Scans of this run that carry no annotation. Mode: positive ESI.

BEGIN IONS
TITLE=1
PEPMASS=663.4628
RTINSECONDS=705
363.181 3
383.150 5
439.209 32
440.219 8
441.212 3
495.273 100
496.278 45
497.282 4
551.337 71
552.272 3
552.341 29
553.334 4
607.399 40
608.403 18
609.408 3
661.465 3
663.464 13
END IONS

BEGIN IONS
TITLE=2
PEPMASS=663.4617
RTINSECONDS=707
307.107 4
383.144 8
439.211 33
440.210 11
495.273 100
496.277 38
497.270 4
497.301 4
551.334 65
552.336 26
553.338 5
607.398 44
608.404 15
609.406 5
663.471 16
END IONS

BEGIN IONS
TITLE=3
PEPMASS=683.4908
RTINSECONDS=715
615.505 100
616.506 47
617.514 10
END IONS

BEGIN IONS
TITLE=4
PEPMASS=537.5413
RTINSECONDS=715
281.301 12
282.282 100
283.286 25
299.309 25
300.314 6
537.544 3
END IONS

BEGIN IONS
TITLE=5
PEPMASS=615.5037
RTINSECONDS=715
615.503 100
615.589 10
END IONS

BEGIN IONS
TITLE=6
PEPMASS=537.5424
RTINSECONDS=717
281.298 15
282.283 100
283.286 20
299.310 23
300.312 5
537.546 4
END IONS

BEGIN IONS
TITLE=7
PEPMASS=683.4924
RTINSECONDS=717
90.978 3
615.503 100
616.508 49
617.494 5
END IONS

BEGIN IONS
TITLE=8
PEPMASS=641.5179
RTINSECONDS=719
283.268 3
639.405 3
641.520 100
END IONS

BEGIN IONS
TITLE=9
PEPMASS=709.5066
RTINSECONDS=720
90.978 3
551.334 4
607.390 4
641.519 100
642.429 2
642.522 49
643.525 10
663.466 4
705.810 8
706.139 10
706.487 5
END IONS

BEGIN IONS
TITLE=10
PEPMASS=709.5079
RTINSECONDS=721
90.973 3
495.273 3
551.339 4
607.397 5
641.520 100
642.521 49
643.526 9
663.472 2
664.477 3
705.809 15
706.150 16
706.474 9
706.805 4
707.132 3
707.470 2
END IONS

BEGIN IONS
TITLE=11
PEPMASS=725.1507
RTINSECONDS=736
365.236 5
452.291 7
510.844 5
539.353 5
685.444 44
686.455 17
709.481 5
709.823 7
710.150 5
725.158 100
END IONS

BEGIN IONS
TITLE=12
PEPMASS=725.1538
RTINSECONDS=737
417.246 8
475.287 8
510.330 6
655.536 10
685.444 49
686.443 20
687.452 9
709.478 8
709.833 10
721.513 8
725.155 100
END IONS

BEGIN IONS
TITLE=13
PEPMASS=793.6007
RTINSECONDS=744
195.101 7
491.379 5
513.363 13
514.368 5
515.380 2
600.516 2
621.497 5
622.503 3
629.518 2
791.546 2
793.605 100
END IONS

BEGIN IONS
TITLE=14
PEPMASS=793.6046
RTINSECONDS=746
133.106 2
195.102 10
491.376 5
492.375 2
513.360 21
514.359 6
599.509 3
621.489 6
629.513 7
655.530 3
793.602 100
END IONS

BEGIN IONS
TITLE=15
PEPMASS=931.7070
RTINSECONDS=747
95.085 1
317.210 4
333.204 5
335.224 3
597.497 2
635.475 3
636.494 1
637.493 4
638.486 2
651.467 7
652.476 1
653.479 3
929.694 20
931.708 100
END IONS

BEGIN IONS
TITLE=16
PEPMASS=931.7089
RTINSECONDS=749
317.215 2
333.208 4
335.227 2
635.470 3
637.488 2
651.461 5
652.471 3
929.695 38
930.167 2
931.708 100
END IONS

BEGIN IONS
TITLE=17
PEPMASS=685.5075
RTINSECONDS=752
90.978 6
617.517 100
618.521 46
619.521 11
682.575 4
END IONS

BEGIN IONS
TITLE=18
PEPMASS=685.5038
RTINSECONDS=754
90.978 5
617.516 100
618.523 49
619.521 8
682.572 3
683.447 4
END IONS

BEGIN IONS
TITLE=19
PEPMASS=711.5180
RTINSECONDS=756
90.978 5
643.530 100
644.537 41
645.538 11
END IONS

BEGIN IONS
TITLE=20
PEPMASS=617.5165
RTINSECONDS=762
351.961 9
475.996 9
477.993 10
540.013 12
558.018 8
617.518 100
END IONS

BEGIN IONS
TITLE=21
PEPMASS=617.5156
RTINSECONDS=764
339.286 8
476.004 5
477.992 6
540.007 21
558.017 10
617.518 100
END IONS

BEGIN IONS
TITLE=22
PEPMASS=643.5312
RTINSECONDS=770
640.909 4
643.533 100
END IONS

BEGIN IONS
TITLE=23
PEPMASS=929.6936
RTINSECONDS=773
287.163 11
315.193 8
333.204 21
605.418 6
619.483 12
633.440 6
649.446 6
651.458 13
678.487 7
801.610 12
802.628 9
803.593 5
841.627 5
843.614 45
844.613 34
845.637 8
855.655 6
872.656 10
882.632 5
883.647 100
884.658 56
885.646 13
911.678 29
912.681 25
913.690 16
927.683 24
929.687 89
END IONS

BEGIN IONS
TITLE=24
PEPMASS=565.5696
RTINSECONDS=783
132.988 3
281.296 14
282.280 86
283.281 19
299.303 27
300.304 7
309.326 19
310.311 100
311.314 20
327.340 32
328.341 5
563.364 4
565.570 7
END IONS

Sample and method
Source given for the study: food metagenome
Mass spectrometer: maXis
Run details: method: C18 RP-UHPLC, positive mode LC-MS/MS, Bruker maXis Impact; food description: raw walnut; material: Walnuts; extract: ethanol
Project: GFOP - Food - Plate22 grain complex
